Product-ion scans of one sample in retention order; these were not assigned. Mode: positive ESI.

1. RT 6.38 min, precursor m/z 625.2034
STRONG (10-100%)	460.1390 462.1431 488.1303 489.1178
WEAK (0-10%)	200.9973 272.2133 323.0718 324.0637 325.0973 364.0691 365.0627 461.1339 463.1266 490.1366 501.0160

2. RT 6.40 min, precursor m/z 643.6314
STRONG (10-100%)	462.1956 463.1947 488.1156 489.0330 599.1942 624.1409 625.1204 626.1205
WEAK (0-10%)	202.9880 243.0512 347.2576 391.1769 417.1348 493.2504 600.1792 612.5234 626.2677 627.1129

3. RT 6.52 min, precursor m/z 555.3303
STRONG (10-100%)	320.9526 361.2384 424.3023 440.1468 449.0074 467.1914 493.2318 497.1671 511.2831 512.1865 524.6158 536.1896 537.0917 537.2805 538.0497 538.9319 539.1522 548.8047

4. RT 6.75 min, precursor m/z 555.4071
STRONG (10-100%)	259.0857 393.3242 398.0263 406.4609 423.1826 424.0706 437.2615 450.2379 468.2122 493.2471 511.1830 512.3145 517.9894 536.0509 536.2046 537.2476 538.0579 538.3633

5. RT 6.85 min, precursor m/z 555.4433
STRONG (10-100%)	214.1313 379.0871 388.0974 405.1330 423.1629 429.8275 492.2169 508.1984 509.0438 511.2572 511.9693 519.1848 526.0276 537.2275 538.1141 538.3367 538.9443 548.4396

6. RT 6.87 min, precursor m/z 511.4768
STRONG (10-100%)	193.0767 209.9906 380.9370 423.1588 434.1272 450.2606 452.0780 467.2309 470.0931 474.2578 481.2355 490.9811 492.1218 492.4307 493.0816 494.1709 495.2216 502.2414

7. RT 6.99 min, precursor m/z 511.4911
STRONG (10-100%)	227.9594 309.9373 312.9642 319.2424 331.2422 349.1471 405.1754 438.0054 441.9600 449.1483 451.0675 466.0018 467.2058 476.1688 492.1920 493.2049 495.0663 495.2887

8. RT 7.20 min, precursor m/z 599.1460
STRONG (10-100%)	347.1676 365.2077 477.1565 478.2741 494.2591 506.2192 507.0732 511.2467 512.2534 555.2567 556.2307 567.7312 580.2255 588.2649 588.7333 589.2186 589.7032 597.2030

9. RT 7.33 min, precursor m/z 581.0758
STRONG (10-100%)	361.1970 362.2035 376.0825 377.1024 466.7562 467.2522 474.2776 475.1822 573.3162 574.3207
WEAK (0-10%)	188.0423 205.0251 363.1579 378.0780 447.1506 476.1061 477.0947 549.2573

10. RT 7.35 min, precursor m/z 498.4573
STRONG (10-100%)	318.2227 359.2424 362.0614 374.0556 375.0692 377.1852 402.1390 409.0826 410.1253 416.1505 418.0957 428.0825 435.1224 452.2148 462.1879 480.0709 481.1349 482.2002

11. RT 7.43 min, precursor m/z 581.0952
STRONG (10-100%)	361.1809 376.0715 377.1086 466.7321 467.2190 474.2477 475.1824 476.1505 571.7255 573.2875 574.2703
WEAK (0-10%)	188.0485 205.1063 311.9073 362.1685 378.0904 572.2380 575.3604

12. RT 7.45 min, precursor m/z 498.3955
STRONG (10-100%)	269.2038 313.1919 318.1782 341.1474 355.0881 362.0510 374.0806 377.0816 409.1843 418.0993 426.1226 454.0742 455.1470 463.1798 479.2764 480.1718 481.1936 482.2247

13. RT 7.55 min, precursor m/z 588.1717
STRONG (10-100%)	361.1855 362.1756 376.1043 473.7951 474.2774 475.2563 489.1320 490.1930 573.2954 574.2681
WEAK (0-10%)	188.0526 377.1533 378.0434 476.2016 491.1380 575.2903 578.6931 579.2466

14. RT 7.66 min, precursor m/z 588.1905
STRONG (10-100%)	361.1621 362.2244 376.0808 377.1059 401.2364 473.6743 474.2568 475.1766 476.2401 489.1412 573.2882
WEAK (0-10%)	188.0653 343.1254 344.0695 383.2198 447.1782 506.2683 574.2515

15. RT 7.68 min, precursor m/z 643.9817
STRONG (10-100%)	202.9854 465.2334 467.2600
WEAK (0-10%)	194.9907 345.1947 387.9630 425.4089 466.3031 555.1499 556.2406 583.1898 593.1163 599.3598 600.1472 612.2783 624.1938 625.2267 626.0237

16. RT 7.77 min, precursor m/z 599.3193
STRONG (10-100%)	361.1584 465.6911 474.1853 477.2610 493.1569 496.6729 508.2145 555.2500 566.6857 567.2219 567.7075 571.1495 580.2483 581.2257 588.2267 588.6659 589.2407 597.3159

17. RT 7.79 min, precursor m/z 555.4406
STRONG (10-100%)	317.1309 390.9936 405.2193 434.2191 435.2103 449.2503 467.1445 493.1716 502.7771 511.1883 511.8995 512.2123 535.2234 535.9263 536.1429 536.3160 537.2856 538.1739

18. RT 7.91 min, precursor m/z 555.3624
STRONG (10-100%)	333.2458 334.2125 392.2128 405.0669 423.1346 434.1536 435.2606 449.1687 468.2056 480.0564 511.2147 512.1006 534.2242 534.8636 535.2388 536.1772 537.1965 537.7344

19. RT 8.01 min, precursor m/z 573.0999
STRONG (10-100%)	359.9921 361.1776 362.1891 387.2016 458.7425 459.1497 460.0914 461.1443 474.2353 475.2368
WEAK (0-10%)	187.9949 344.0922 389.2490 393.1605 459.7424 462.1419 476.1994 563.7653

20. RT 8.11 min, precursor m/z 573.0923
STRONG (10-100%)	344.1733 360.0741 361.1584 362.1960 387.2381 458.8091 459.1385 460.1174 474.2621 475.2151
WEAK (0-10%)	205.1220 352.2567 369.2281 388.3082 461.0536 475.3461 555.0034 563.7366

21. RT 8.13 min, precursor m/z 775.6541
STRONG (10-100%)	399.1780 400.1616
WEAK (0-10%)	450.1780

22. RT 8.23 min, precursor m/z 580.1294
STRONG (10-100%)	360.0893 361.1499 362.1443 459.1767 465.7359 466.2547 473.1794 474.2472 475.2457 572.2192 573.2638 574.2953
WEAK (0-10%)	188.0091 205.0150 359.7753 460.1259 466.7520 476.2104

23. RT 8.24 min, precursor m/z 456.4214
STRONG (10-100%)	421.0657 438.0948 439.0716 440.0297
WEAK (0-10%)	295.0991 338.0223 343.1044 347.7736 377.0437 393.2212 395.0564 409.2386 411.1942 412.1805 419.1207 425.2226 437.1906 451.3369

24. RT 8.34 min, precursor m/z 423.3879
STRONG (10-100%)	222.9803 229.0216 261.0656 267.0369 277.1293 295.1270 333.2093 337.1543 338.3032 341.0848 351.0453 352.1971 365.0530 369.1231 404.1386 405.2663 405.8352 412.8698

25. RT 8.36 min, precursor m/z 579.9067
STRONG (10-100%)	360.1065 361.1599 376.0854 459.1568 465.7644 466.2602 473.1505 474.2589 475.1942 487.7387 562.2075 573.3104 574.2508
WEAK (0-10%)	501.1564 560.1227 563.3179 570.2448 572.2596

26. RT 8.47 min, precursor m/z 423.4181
STRONG (10-100%)	251.1058 255.1418 277.1118 281.0449 283.0211 285.0998 297.2333 307.0818 310.1716 335.1179 351.2115 369.1053 372.9776 377.1531 392.1805 404.1559 405.1700 406.2368

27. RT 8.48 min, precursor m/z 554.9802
STRONG (10-100%)	247.0516 392.1805 398.4907 434.0107 441.1406 467.2331 476.1827 478.1082 483.2591 511.1815 512.2295 517.1784 518.1678 518.9963 535.2269 536.1424 537.2104 539.2833

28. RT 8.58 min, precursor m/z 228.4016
STRONG (10-100%)	168.9595 209.1527
WEAK (0-10%)	175.0851 185.2050

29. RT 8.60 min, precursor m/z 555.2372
STRONG (10-100%)	345.1006 362.0806 374.1807 376.3643 405.1532 475.0540 493.2847 507.5854 508.1130 509.1205 511.2902 512.1506 517.1643 525.1645 535.1522 536.1521 537.2394 538.2300

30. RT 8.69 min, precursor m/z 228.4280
STRONG (10-100%)	107.0844 113.1158 126.9594 181.1372 191.0979 209.1241 210.0729

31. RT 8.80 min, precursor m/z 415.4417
STRONG (10-100%)	119.0635 132.9917 295.0668 397.2130
WEAK (0-10%)	117.1110 120.0432 127.0723 145.0615 151.0417 189.8969 246.9654 259.0223 259.8799 277.0034 279.0694 296.0742 313.0530 398.1230

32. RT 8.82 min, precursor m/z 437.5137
STRONG (10-100%)	248.0187 257.1418 259.0690 275.0834 303.0545 304.1259 400.1172 402.1467 407.1272 414.8673 418.0374
WEAK (0-10%)	229.1261 258.1085 325.2722 355.0530 384.0843 395.0219 403.1778

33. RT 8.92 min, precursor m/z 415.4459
STRONG (10-100%)	119.0753 133.0571 295.0328 397.1024
WEAK (0-10%)	115.0699 120.0764 127.0290 151.0352 246.9564 251.1152 259.0629 277.0661 296.0419 351.0854 396.2868 398.1193 398.2957 399.1702

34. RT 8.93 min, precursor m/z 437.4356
STRONG (10-100%)	169.1467 191.1082 279.1075 295.1229 303.0228 320.8971 357.2093 388.0004 388.1814 395.2094 400.2248 401.2122 406.2273 418.1489 419.1685 420.2509 421.0607 421.3361

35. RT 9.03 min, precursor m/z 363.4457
STRONG (10-100%)	281.1527 297.1555 309.1890 327.1902 345.1647
WEAK (0-10%)	199.0442 211.1424 213.1071 239.1667 253.1066 257.0510 291.1394 298.1722 310.1501 326.1693 328.1666 344.1987 346.0917

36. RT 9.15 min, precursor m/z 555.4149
STRONG (10-100%)	233.0694 304.1844 347.0211 364.0459 366.0374 387.1202 471.1443 491.0858 493.2469 508.1823 510.9159 511.2328 512.2323 524.1793 535.0901 537.0918 538.2256 539.3625

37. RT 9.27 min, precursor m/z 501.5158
STRONG (10-100%)	309.0307 310.0360 311.0154 312.0135 483.1723 484.1884
WEAK (0-10%)	191.1137 207.9815 262.9966 280.9931 290.9743 293.0640 294.9955 312.9525 318.9533 319.1237 337.0344 485.1527

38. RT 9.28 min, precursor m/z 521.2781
STRONG (10-100%)	323.1547 341.1994 342.1646 359.1898 360.1596 503.2091
WEAK (0-10%)	189.1165 247.1430 297.0792 305.1552 313.1597 324.1725 358.7365 400.4905 479.2232 502.3164 504.1545 511.2220

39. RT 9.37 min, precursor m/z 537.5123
STRONG (10-100%)	315.0026 404.2048 489.1900 490.2084 507.2025 508.1915 519.1655
WEAK (0-10%)	303.0250 405.2091 432.1760 444.2428 471.2314 483.1996 491.1417 501.2194 502.2325 509.2269 520.1813

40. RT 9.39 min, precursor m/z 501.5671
STRONG (10-100%)	191.1001 308.9817 310.0114 311.0110 312.0190 483.1476 485.1775
WEAK (0-10%)	207.9762 295.0504 313.0792 335.1028 358.1766 398.1394 439.1115 440.9936 475.1658 483.2776 484.0968

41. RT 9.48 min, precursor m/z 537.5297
STRONG (10-100%)	404.2091 489.2183 490.1861 501.2024 507.2012 508.2208 519.1973
WEAK (0-10%)	315.0598 405.2496 432.1541 459.2429 471.1973 473.2389 483.2110 491.1956 502.2121 520.1603 521.1465

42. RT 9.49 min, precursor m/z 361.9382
STRONG (10-100%)	215.1047 237.0670 279.1531 297.1965 298.2383 307.1158 313.1608 325.1504 326.1651 343.1703 344.1761
WEAK (0-10%)	159.0640 173.0610 189.1674 201.0566 219.0757 289.1384 327.1423

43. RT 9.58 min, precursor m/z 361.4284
STRONG (10-100%)	173.0304 215.1061 237.0605 279.2285 295.1541 297.1749 301.1500 307.1371 313.2187 315.1086 325.1903 343.1902 344.1731
WEAK (0-10%)	189.0831 191.0724 253.2170 257.0964 326.2110

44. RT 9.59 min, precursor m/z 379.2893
STRONG (10-100%)	177.1213 191.1444 279.1357 297.1877 307.1607 325.1353 343.1657 359.2505 361.1824 362.1430
WEAK (0-10%)	192.1756 197.0759 217.1447 227.1322 251.0984 255.2723 344.2982 360.2584

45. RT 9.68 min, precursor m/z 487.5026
STRONG (10-100%)	191.1644 276.9625 279.0392 295.0029 309.2109 323.0359 325.2480 326.1886 333.0380 337.0182 351.0579 359.0633 363.0835 377.0312 391.0918 405.1014 469.1750 470.1880

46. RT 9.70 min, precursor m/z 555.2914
STRONG (10-100%)	288.0531 289.0615 379.2199 391.0490 405.1551 423.2201 440.3589 455.1921 464.3031 483.2406 493.2629 511.1644 520.1193 525.3328 536.2812 537.1968 539.2661 555.2905

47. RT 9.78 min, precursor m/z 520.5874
STRONG (10-100%)	184.0495 502.2935 503.3477
WEAK (0-10%)	184.9280 185.1062 186.1397 297.1105 375.2094 442.2414 484.1863 501.1735 504.3319

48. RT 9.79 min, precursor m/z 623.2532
STRONG (10-100%)	369.0952 423.1853 424.1983 441.1310 477.1923 478.2474 495.1914 496.2329 551.1945 552.1658 569.2216 570.1832
WEAK (0-10%)	351.1188 370.1588 461.0218 533.4336 588.3346 604.1866

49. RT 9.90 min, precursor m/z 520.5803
STRONG (10-100%)	184.0349 502.3082 503.2806
WEAK (0-10%)	185.0223 365.1097 500.2744 504.3156

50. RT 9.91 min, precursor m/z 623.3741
STRONG (10-100%)	299.1323 331.2034 369.0219 423.1569 441.1062 477.1364 495.2215 496.2145 551.2261 551.5633 559.1078 569.2075 577.1885 604.2128 605.2911 606.0504 606.3733 621.3644

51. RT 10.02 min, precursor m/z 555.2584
STRONG (10-100%)	201.0818 229.0237 237.2032 247.0931 280.2026 308.2231 335.1782 411.1978 412.1162 412.3004 493.2704 511.1899 526.3369 527.3208 535.3859 536.2726 537.2479 538.3068

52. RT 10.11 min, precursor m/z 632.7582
STRONG (10-100%)	229.0805 247.0787 261.1912 262.2073 270.0768 299.2159 317.2224 335.1861 386.2107 453.2726 471.2702 472.2412 473.2102 478.3541 586.2678 614.2953 615.3149 616.2124

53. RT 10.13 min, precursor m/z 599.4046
STRONG (10-100%)	171.0384 327.1921 412.4088 457.2557 467.1690 493.1948 497.2303 498.1707 507.2477 509.1727 511.1765 512.1455 555.2516 580.2748 581.2245 582.4308 583.4703 584.4064

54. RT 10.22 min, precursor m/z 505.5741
STRONG (10-100%)	191.1458 192.1779 325.1536 487.1496
WEAK (0-10%)	215.1544 233.1496 283.0893 297.2372 307.1522 315.1781 326.1741 343.1557 344.1594 402.4414 402.7445 403.1318 488.1798 489.2746

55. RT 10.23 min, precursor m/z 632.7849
STRONG (10-100%)	247.0888 261.1805 307.1788 317.2899 360.2201 371.1159 386.2387 387.1506 388.2016 453.3181 471.3316 473.4268 478.2840 571.1737 613.2567 614.2418 615.2531 616.3786

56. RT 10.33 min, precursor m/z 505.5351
STRONG (10-100%)	191.1735 192.1678 307.1337 308.2027 325.1713 326.1647 343.1705 469.2020 487.1623 489.2220
WEAK (0-10%)	189.0783 215.1377 279.1556 297.1732 309.1551 361.1746 488.1916 490.2468

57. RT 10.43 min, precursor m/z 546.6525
STRONG (10-100%)	171.1162 185.0345 279.2080 280.1570 307.1580 308.1365 309.1424 325.1641 326.2193 366.1803 422.1046 504.2432 528.2311
WEAK (0-10%)	183.2053 189.1785 229.0686 237.0535 384.2055

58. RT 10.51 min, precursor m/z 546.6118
STRONG (10-100%)	171.0402 185.0309 229.0421 279.2161 307.1748 308.1550 309.1501 324.2343 325.1702 326.1508 353.0450 366.2359 384.2210 422.1033 504.2735 527.2298 528.2292
WEAK (0-10%)	529.2194

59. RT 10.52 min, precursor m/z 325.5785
STRONG (10-100%)	185.0802 187.0793 189.0898 201.0402 209.1586 223.0894 229.0556 237.1074 241.0940 251.0930 255.0852 269.0991 279.1509 280.1749 289.1239 297.1854 307.1653 308.2342

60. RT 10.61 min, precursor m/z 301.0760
STRONG (10-100%)	138.9659 149.1161 159.0305 161.0219 170.9357 201.0217 218.9826 221.9075 223.1472 236.9846 237.8698 244.8777 249.0218 258.1472 271.0198 280.8725 281.1233 295.8659

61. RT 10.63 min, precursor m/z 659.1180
STRONG (10-100%)	247.1206 287.1924 298.0051 325.1707 343.2309 361.2780 386.3788 412.2754 413.2714 414.2529 468.1685 497.3325 499.2211 622.3503 640.2747 641.2639 642.0562 642.3331

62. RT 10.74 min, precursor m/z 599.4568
STRONG (10-100%)	375.1313 436.4320 438.4538 443.1456 457.3616 467.2051 483.0789 493.1457 512.1918 513.2513 534.9558 537.3367 555.2161 556.0004 563.1843 580.1510 581.2623 582.1637

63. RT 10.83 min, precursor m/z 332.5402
STRONG (10-100%)	240.2606 241.2675
WEAK (0-10%)	182.1467 206.0530 258.1162 271.2195 294.3036 296.3600 297.1578 302.9594 313.3172 314.9064

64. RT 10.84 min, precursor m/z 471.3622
STRONG (10-100%)	233.0145 278.9872 280.0292 280.9781 292.9969 307.0390 321.0195 335.0453 347.0601 361.1071 363.1126 375.0655 377.1016 389.1220 401.1332 415.1053 441.1812 453.2108

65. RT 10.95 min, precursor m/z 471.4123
STRONG (10-100%)	233.0469 249.9903 278.9088 280.1174 307.0139 321.0193 335.0934 346.9765 361.0726 361.9908 373.0218 388.9700 417.0772 422.7406 436.0533 441.2264 443.2713 453.3589

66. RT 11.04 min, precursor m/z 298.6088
STRONG (10-100%)	145.1105 187.0839 191.1153 201.1777 203.0531 206.2405 227.1438 253.1782 256.2408 279.1549 280.2200 281.2717
WEAK (0-10%)	121.0200 255.0797 278.9235

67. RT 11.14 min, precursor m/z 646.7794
STRONG (10-100%)	233.0942 256.0575 284.0707 289.2064 290.2791 345.2392 363.2300 386.2636 414.2552 452.1755 467.2734 485.2692 628.3206 629.4113
WEAK (0-10%)	287.3034 317.2222 368.2534 630.2613

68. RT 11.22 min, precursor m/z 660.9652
STRONG (10-100%)	201.1765 247.0268 289.1955 289.3565 290.3562 345.2875 370.3913 414.2209 499.3030 500.3684 501.1248 506.3821 614.3564 616.3749 624.3428 642.3360 643.3624 644.2551

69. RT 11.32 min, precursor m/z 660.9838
STRONG (10-100%)	247.0928 248.1353 289.2617 290.1985 345.2899 363.3043 386.3278 414.2909 481.3094 499.2988 500.3228 506.2969 507.3257 614.3334 624.3448 642.3360 643.3167 644.3538

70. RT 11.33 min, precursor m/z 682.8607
STRONG (10-100%)	521.3082 539.3262 540.3186 541.3154 665.2648
WEAK (0-10%)	292.0770 338.1286 364.1077 365.0169 385.3022 410.2468 420.1413 422.1666 452.3419 453.4046 542.3436 599.3034 666.2845

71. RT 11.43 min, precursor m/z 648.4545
STRONG (10-100%)	215.0743 233.0741 289.2365 290.3448 292.0816 383.1537 398.2603 416.2856 469.3510 487.2775 559.2424 560.3679 602.3003 628.2166 629.3273 630.3566 631.2960 646.3069

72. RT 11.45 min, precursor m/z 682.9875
STRONG (10-100%)	521.3597 539.3370 540.2971 541.3649 599.2352 665.3183 666.2618
WEAK (0-10%)	269.0952 277.0664 292.0792 338.1095 364.1606 420.1231 522.3373 523.3275 542.3076 636.4320 663.3064

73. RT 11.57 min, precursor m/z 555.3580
STRONG (10-100%)	344.1236 371.1456 423.2013 437.1468 456.1235 467.9942 468.1519 483.1975 492.1845 493.1946 511.1889 512.1870 525.1567 535.2010 536.4390 537.3303 538.3711 539.2725

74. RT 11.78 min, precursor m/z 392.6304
STRONG (10-100%)	131.0608 135.1490 145.1097 146.0822 155.0027 159.0473 161.1006 172.0682 173.0621 174.0894 201.1074 237.1392 238.0513 266.1296 267.1203 268.1429 364.3760 377.2638

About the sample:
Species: Fungi
MS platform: amaZon X
Preparation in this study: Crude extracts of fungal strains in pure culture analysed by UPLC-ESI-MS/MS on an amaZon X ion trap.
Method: UPLC-ESI-MS/MS, amaZon X
Material: crude extract of pure fungal culture
Setting: root endosphere isolate
Study: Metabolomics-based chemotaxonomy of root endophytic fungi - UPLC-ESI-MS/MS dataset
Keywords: Endophytes, Fungi
MassIVE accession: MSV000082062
